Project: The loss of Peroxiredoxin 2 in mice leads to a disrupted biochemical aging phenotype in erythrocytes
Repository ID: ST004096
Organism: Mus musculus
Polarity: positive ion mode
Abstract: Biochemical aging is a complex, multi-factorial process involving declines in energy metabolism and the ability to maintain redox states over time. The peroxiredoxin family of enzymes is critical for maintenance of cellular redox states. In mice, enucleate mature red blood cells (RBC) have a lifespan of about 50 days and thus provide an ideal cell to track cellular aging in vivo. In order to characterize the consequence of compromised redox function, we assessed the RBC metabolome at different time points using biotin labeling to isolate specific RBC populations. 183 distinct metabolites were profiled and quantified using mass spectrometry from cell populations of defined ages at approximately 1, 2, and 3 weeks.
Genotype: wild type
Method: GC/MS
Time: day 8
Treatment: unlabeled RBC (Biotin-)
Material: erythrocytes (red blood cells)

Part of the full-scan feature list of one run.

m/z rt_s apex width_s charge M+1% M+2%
401.1 1010 6.5e4 2 - - -
222.2 1010 6.3e4 2 - - -
340.4 1011 1.1e5 5 - - -
103.1 1011 6.2e4 1 - - -
190.7 1011 1.7e5 1 - - -
343.1 1011 1.3e5 3 - - -
197.2 1011 6.7e4 1 - - -
431.2 1012 9.0e4 3 1 19 -
210.1 1012 6.5e4 1 - - -
95.4 1012 1.1e5 4 - - -
135.1 1012 9.6e4 3 - - -
162.8 1012 7.3e4 1 - - -
266.1 1012 7.1e4 6 - - -
77.0 1012 6.5e4 4 - - -
327.5 1012 6.4e4 2 - - -
328.1 1012 6.8e4 4 - - -
190.2 1013 1.2e5 1 - - -
204.7 1013 7.2e4 1 - - -
339.3 1013 6.9e4 2 - - -
147.8 1013 1.0e5 1 - - -
148.8 1014 9.9e4 1 - - -
146.5 1014 1.4e5 3 - - -
194.0 1014 6.3e4 4 - - -
119.1 1014 1.0e5 1 - - -
430.1 1014 7.9e4 3 - - -
267.6 1014 6.5e4 2 - - -
179.0 1014 6.5e4 2 - - -
103.1 1014 6.2e4 2 - - -
204.3 1015 8.9e4 1 - - -
253.1 1015 7.7e4 1 - - -
222.2 1015 7.5e4 1 - - -
267.1 1015 2.1e5 9 - - -
326.4 1015 1.1e5 2 - - -
203.3 1015 6.3e4 3 - - -
206.1 1015 2.3e5 3 - - -
340.0 1015 9.2e4 2 - - -
401.0 1015 7.5e4 1 - - -
177.1 1016 8.3e4 6 - - -
117.0 1016 6.6e4 1 - - -
190.2 1016 6.7e4 3 - - -
251.1 1016 8.1e4 4 - - -
146.3 1017 1.4e5 2 - - -
132.2 1017 7.2e4 2 - - -
71.9 1017 8.1e4 1 - - -
279.2 1017 7.6e4 2 - - -
197.3 1017 6.3e4 1 - - -
327.9 1017 8.8e4 1 - - -
209.9 1017 6.3e4 1 - - -
96.7 1017 8.9e4 1 - - -
340.3 1018 8.2e4 2 - - -
204.0 1018 7.2e4 3 - - -
219.1 1018 6.2e4 2 - - -
355.1 1018 1.6e5 5 - - -
279.9 1018 7.8e4 4 - - -
176.9 1018 1.0e5 2 - - -
415.1 1018 8.2e4 3 - - -
179.1 1018 8.0e4 3 - - -
205.5 1019 2.2e5 3 - - -
132.6 1019 1.4e5 3 - - -
72.4 1019 2.8e5 1 - - -
295.0 1019 6.4e4 1 - - -
131.6 1019 6.1e4 2 - - -
280.5 1020 1.8e5 2 - - -
133.3 1020 1.6e5 3 - - -
204.6 1020 9.9e4 11 - - -
78.0 1020 6.3e4 3 - - -
131.1 1020 6.1e4 3 - - -
340.6 1020 2.5e5 3 - - -
327.1 1020 1.6e5 6 - - -
222.0 1020 6.9e4 1 - - -
163.0 1020 6.2e4 1 - - -
249.1 1020 1.2e5 3 - - -
268.2 1020 6.5e4 2 - - -
192.6 1021 1.3e5 2 - - -
210.1 1021 9.3e4 2 - - -
195.2 1021 6.5e4 3 - - -
95.4 1022 9.6e4 1 - - -
80.8 1022 8.2e4 3 - - -
343.0 1022 1.4e5 4 - - -
117.0 1022 6.7e4 1 - - -
210.1 1023 7.1e4 3 - - -
194.0 1023 6.2e4 6 - - -
96.1 1023 2.2e5 6 - - -
145.1 1023 6.5e4 3 - - -
71.7 1023 6.3e4 3 - - -
95.3 1023 7.1e4 1 - - -
327.8 1023 6.2e4 2 - - -
103.0 1024 7.1e4 3 - - -
248.9 1024 7.0e4 2 - - -
121.2 1024 6.9e4 1 - - -
134.7 1024 7.0e4 1 - - -
147.9 1024 6.0e4 3 - - -
97.1 1024 6.3e4 3 - - -
163.0 1024 7.9e4 6 - - -
192.0 1025 1.4e5 2 - - -
253.2 1025 6.5e4 2 - - -
280.4 1025 1.5e5 2 - - -
132.2 1025 9.4e4 4 - - -
251.1 1025 7.9e4 3 - - -
189.8 1025 6.9e4 1 - - -
399.2 1025 5.9e4 2 - - -
135.1 1025 7.6e4 2 - - -
326.1 1026 1.1e5 2 - - -
59.0 1026 9.3e4 2 - - -
149.1 1026 8.5e4 6 - - -
134.3 1026 6.0e4 2 - - -
222.2 1026 1.1e5 2 - - -
102.9 1026 6.8e4 2 - - -
264.9 1026 9.3e4 5 - - -
119.1 1026 8.6e4 2 - - -
219.2 1026 7.2e4 2 - - -
279.7 1026 6.8e4 3 - - -
357.1 1026 6.2e4 4 - - -
177.1 1027 1.0e5 5 - - -
339.5 1027 5.8e4 5 - - -
210.1 1027 7.8e4 2 - - -
324.2 1027 6.3e4 2 - - -
266.0 1028 8.0e4 2 - - -
328.1 1028 6.3e4 1 - - -
190.3 1028 1.0e5 3 - - -
220.4 1028 7.6e4 1 - - -
429.1 1028 2.2e5 3 - - -
132.7 1029 1.7e5 2 - - -
414.8 1029 9.6e4 2 - - -
356.2 1029 8.1e4 2 - - -
205.4 1030 1.7e5 2 - - -
429.5 1030 6.3e4 2 - - -
357.0 1030 6.9e4 2 - - -
327.9 1030 6.4e4 2 - - -
401.1 1031 8.9e4 2 - - -
340.7 1031 2.1e5 3 - - -
162.8 1031 7.0e4 2 - - -
248.6 1031 6.8e4 2 - - -
95.4 1031 6.1e4 2 - - -
325.6 1031 1.0e5 1 - - -
340.2 1031 8.5e4 4 - - -
253.1 1031 6.2e4 2 1 29 -
117.0 1032 5.9e4 7 - - -
221.1 1032 1.9e5 5 - - -
280.3 1032 1.6e5 1 - - -
430.1 1032 8.9e4 4 - - -
279.3 1032 6.3e4 1 - - -
327.4 1032 1.0e5 2 - - -
250.5 1033 6.6e4 2 - - -
204.1 1033 5.9e4 3 - - -
203.3 1033 6.1e4 3 - - -
145.7 1033 7.2e4 1 - - -
326.1 1033 6.3e4 3 - - -
115.0 1033 5.9e4 3 - - -
95.8 1034 1.5e5 2 - - -
249.1 1034 9.1e4 3 - - -
265.0 1034 1.4e5 3 - - -
269.1 1034 6.7e4 3 - - -
89.1 1034 6.9e4 3 - - -
177.3 1034 6.7e4 2 - - -
78.1 1034 6.5e4 2 - - -
417.2 1034 5.9e4 1 - - -
163.1 1035 6.2e4 7 - - -
203.0 1035 7.4e4 2 - - -
268.4 1035 6.7e4 2 - - -
280.0 1035 8.3e4 3 - - -
431.2 1035 7.2e4 1 - - -
54.8 1035 6.5e4 2 - - -
205.5 1036 1.8e5 5 - - -
355.2 1036 1.8e5 5 - - -
401.1 1036 8.6e4 2 - - -
95.2 1036 6.7e4 2 - - -
429.1 1036 1.7e5 6 - - -
59.1 1036 7.2e4 3 - - -
145.7 1036 6.9e4 1 - - -
268.1 1036 7.1e4 2 - - -
95.7 1036 1.3e5 2 - - -
96.6 1036 1.0e5 1 - - -
204.4 1036 9.5e4 2 - - -
148.1 1037 1.2e5 3 - - -
192.3 1037 1.1e5 2 - - -
279.1 1037 7.4e4 2 - - -
97.0 1037 6.1e4 1 - - -
354.5 1037 6.6e4 1 - - -
145.1 1038 9.3e4 3 - - -
77.1 1038 6.9e4 1 - - -
205.1 1038 1.6e5 3 - - -
325.1 1039 1.5e5 3 - - -
340.3 1039 1.2e5 2 - - -
326.0 1039 7.7e4 3 - - -
210.2 1039 7.3e4 3 - - -
430.2 1039 8.3e4 1 - - -
221.3 1040 1.3e5 1 - - -
131.2 1040 8.3e4 2 - - -
76.9 1040 6.3e4 2 - - -
72.0 1040 1.1e5 2 - - -
295.0 1040 9.1e4 2 1 25 -
326.1 1040 1.0e5 2 - - -
354.9 1040 9.2e4 3 - - -
96.8 1040 9.0e4 3 - - -
343.3 1040 7.4e4 2 - - -
356.2 1041 6.8e4 6 - - -
193.1 1041 2.2e5 6 - - -
177.9 1041 6.9e4 1 - - -
205.6 1042 1.9e5 5 - - -
251.1 1042 6.9e4 3 - - -
146.2 1042 1.3e5 4 - - -
248.7 1042 9.4e4 3 - - -
103.1 1042 7.1e4 2 - - -
399.3 1043 7.3e4 2 - - -
194.1 1043 6.4e4 4 - - -
266.2 1043 6.3e4 2 - - -
176.3 1043 6.9e4 2 - - -
328.0 1043 6.7e4 2 - - -
129.0 1043 9.3e4 2 - - -
415.1 1044 1.1e5 2 - - -
284.1 1044 8.9e4 1 1 29 -
119.0 1044 8.3e4 2 - - -
57.3 1044 7.0e4 2 - - -
310.8 1044 1.0e5 3 - - -
197.1 1044 5.8e4 1 - - -
204.7 1045 1.1e5 3 - - -
400.7 1045 7.8e4 2 - - -
265.1 1045 1.3e5 3 - - -
219.3 1045 8.0e4 1 - - -
97.2 1045 6.9e4 2 - - -
399.2 1045 6.9e4 1 - - -
416.1 1045 6.3e4 3 - - -
95.2 1046 7.4e4 2 - - -
177.0 1046 9.0e4 4 - - -
279.3 1046 5.9e4 4 - - -
210.1 1046 6.4e4 6 - - -
253.1 1046 5.8e4 4 - - -
203.6 1046 5.8e4 2 - - -
59.1 1046 1.0e5 3 - - -
354.5 1047 7.8e4 2 - - -
197.2 1047 6.1e4 2 - - -
190.1 1047 7.3e4 2 - - -
280.1 1048 6.6e4 2 - - -
71.3 1048 6.0e4 2 - - -
415.1 1048 1.4e5 1 - - -
340.0 1048 7.8e4 5 - - -
96.7 1048 6.7e4 2 - - -
192.1 1048 1.4e5 2 - - -
266.4 1048 8.5e4 1 - - -
118.8 1048 7.4e4 1 - - -
149.4 1048 5.9e4 1 - - -
401.1 1049 8.3e4 1 - - -
326.1 1049 9.5e4 3 - - -
194.1 1049 7.6e4 3 - - -
149.1 1049 1.1e5 2 - - -
328.1 1049 7.8e4 1 - - -
430.1 1049 7.7e4 3 - - -
132.3 1049 7.1e4 3 - - -
163.0 1049 6.3e4 11 - - -
189.2 1049 6.4e4 2 - - -
72.4 1050 2.3e5 3 - - -
343.1 1050 1.4e5 3 - - -
77.1 1050 5.9e4 1 - - -
205.6 1050 1.2e5 1 - - -
279.5 1050 7.4e4 3 - - -
295.2 1050 5.8e4 3 - - -
414.7 1050 7.2e4 3 - - -
81.1 1051 7.6e4 2 - - -
340.5 1051 1.4e5 3 - - -
192.0 1051 1.0e5 3 - - -
249.0 1052 9.3e4 2 - - -
96.8 1052 9.0e4 1 - - -
430.2 1052 9.8e4 2 - - -
356.2 1053 7.4e4 3 - - -
223.1 1053 6.1e4 1 - - -
55.2 1053 5.8e4 2 - - -
134.0 1053 7.0e4 3 - - -
146.3 1054 1.2e5 1 - - -
415.1 1054 9.6e4 7 - - -
250.9 1054 6.0e4 5 - - -
87.1 1054 5.8e4 2 - - -
251.3 1054 6.7e4 3 - - -
194.0 1054 6.0e4 3 - - -
203.6 1054 7.1e4 2 - - -
94.8 1054 6.6e4 2 - - -
131.1 1055 6.9e4 1 - - -
204.2 1055 7.8e4 3 - - -
132.3 1055 7.4e4 2 - - -
118.8 1055 6.7e4 2 - - -
115.1 1055 6.3e4 2 - - -
103.1 1055 6.2e4 8 - - -
117.4 1055 6.1e4 3 - - -
197.2 1055 6.8e4 5 - - -
189.1 1055 6.4e4 1 - - -
401.0 1056 9.1e4 2 - - -
179.1 1056 7.2e4 1 - - -
267.9 1056 6.4e4 3 - - -
325.0 1056 2.2e5 6 - - -
356.2 1056 7.2e4 4 - - -
280.3 1057 1.4e5 3 - - -
367.3 1058 6.6e4 1 - - -
340.6 1058 1.7e5 2 - - -
210.1 1058 7.3e4 3 - - -
253.1 1058 6.9e4 2 - - -
266.3 1058 8.6e4 6 - - -
95.4 1058 8.1e4 1 - - -
177.9 1058 6.0e4 1 - - -
328.0 1058 1.0e5 2 - - -
223.2 1059 5.8e4 5 - - -
145.3 1059 6.5e4 4 - - -
339.4 1059 6.9e4 3 - - -
280.2 1059 1.0e5 3 - - -
204.4 1059 8.1e4 2 - - -
431.2 1059 7.8e4 2 - - -
357.2 1059 5.9e4 1 - - -
343.0 1059 1.3e5 7 - - -
135.1 1059 8.5e4 5 - - -
399.0 1059 5.8e4 2 - - -
132.1 1060 6.4e4 1 - - -
179.2 1060 6.3e4 2 - - -
71.6 1060 8.0e4 2 - - -
96.2 1061 1.6e5 7 - - -
342.1 1061 1.8e5 1 - - -
145.6 1061 6.0e4 2 - - -
205.9 1061 2.0e5 5 - - -
72.2 1062 1.7e5 1 - - -
279.2 1062 6.0e4 3 - - -
133.5 1062 8.2e4 2 - - -
96.9 1062 8.5e4 2 - - -
149.1 1063 1.0e5 4 - - -
177.0 1063 1.0e5 3 - - -
189.3 1063 6.9e4 2 - - -
131.0 1063 5.9e4 3 - - -
72.2 1064 1.7e5 2 - - -
295.2 1064 6.0e4 7 - - -
415.5 1064 6.0e4 2 - - -
148.1 1064 1.1e5 7 - - -
190.5 1064 1.1e5 2 - - -
430.2 1064 9.6e4 2 - - -
328.1 1064 6.6e4 1 - - -
146.3 1064 1.1e5 1 - - -
135.4 1064 8.7e4 1 - - -
163.1 1064 7.2e4 1 - - -
96.1 1065 2.2e5 4 - - -
205.4 1065 1.9e5 3 - - -
206.0 1065 1.9e5 2 - - -
343.1 1065 1.3e5 2 - - -
58.9 1065 8.9e4 2 - - -
253.0 1065 8.5e4 2 - - -
329.0 1065 7.4e4 2 - - -
311.0 1065 6.2e4 1 - - -
194.2 1065 6.2e4 2 - - -
269.1 1065 6.0e4 5 - - -
204.0 1065 5.9e4 3 - - -
250.1 1065 5.9e4 1 - - -
203.3 1065 9.9e4 3 - - -
176.4 1065 6.6e4 1 - - -
340.5 1066 1.2e5 3 - - -
71.7 1066 7.7e4 4 - - -
265.1 1066 1.1e5 2 - - -
146.6 1067 1.7e5 3 - - -
192.8 1067 9.5e4 2 - - -
119.0 1067 7.7e4 4 - - -
55.1 1067 7.1e4 1 - - -
179.5 1067 6.1e4 2 - - -
190.2 1067 7.9e4 1 - - -
401.2 1067 6.0e4 3 - - -
415.1 1068 1.0e5 3 - - -
135.1 1068 9.8e4 1 - - -
72.0 1068 8.7e4 2 - - -
145.5 1068 6.2e4 2 - - -
356.0 1068 7.6e4 3 - - -
344.0 1068 6.8e4 1 - - -
179.1 1068 6.2e4 7 - - -
340.6 1069 2.5e5 2 - - -
72.4 1069 1.8e5 2 - - -
132.6 1069 1.3e5 2 - - -
416.2 1069 7.7e4 1 - - -
280.6 1070 2.7e5 2 - - -
117.1 1070 8.1e4 4 - - -
59.1 1070 7.4e4 1 - - -
78.1 1070 6.4e4 3 - - -
206.0 1070 2.2e5 5 - - -
326.2 1070 9.0e4 2 - - -
266.5 1070 7.1e4 2 - - -
269.1 1071 6.3e4 4 - - -
72.4 1071 2.5e5 2 - - -
324.3 1071 5.8e4 10 - - -
279.3 1072 6.8e4 2 - - -
135.1 1072 1.2e5 3 - - -
249.1 1072 8.0e4 7 - - -
134.3 1072 5.9e4 3 - - -
219.2 1072 7.1e4 3 - - -
210.2 1072 5.9e4 5 - - -
103.0 1072 6.0e4 3 - - -
132.1 1073 6.5e4 3 - - -
194.3 1073 7.3e4 2 - - -
177.1 1073 9.6e4 3 - - -
325.0 1074 1.9e5 7 - - -
146.3 1074 1.0e5 3 - - -
204.3 1074 9.8e4 3 - - -
78.1 1074 6.0e4 1 - - -
96.7 1074 1.2e5 1 - - -
268.1 1074 6.7e4 4 - - -
97.2 1075 6.0e4 2 - - -
429.1 1075 2.3e5 1 - - -
415.4 1075 1.0e5 1 - - -
134.1 1075 6.3e4 6 - - -
329.1 1075 6.1e4 1 - - -
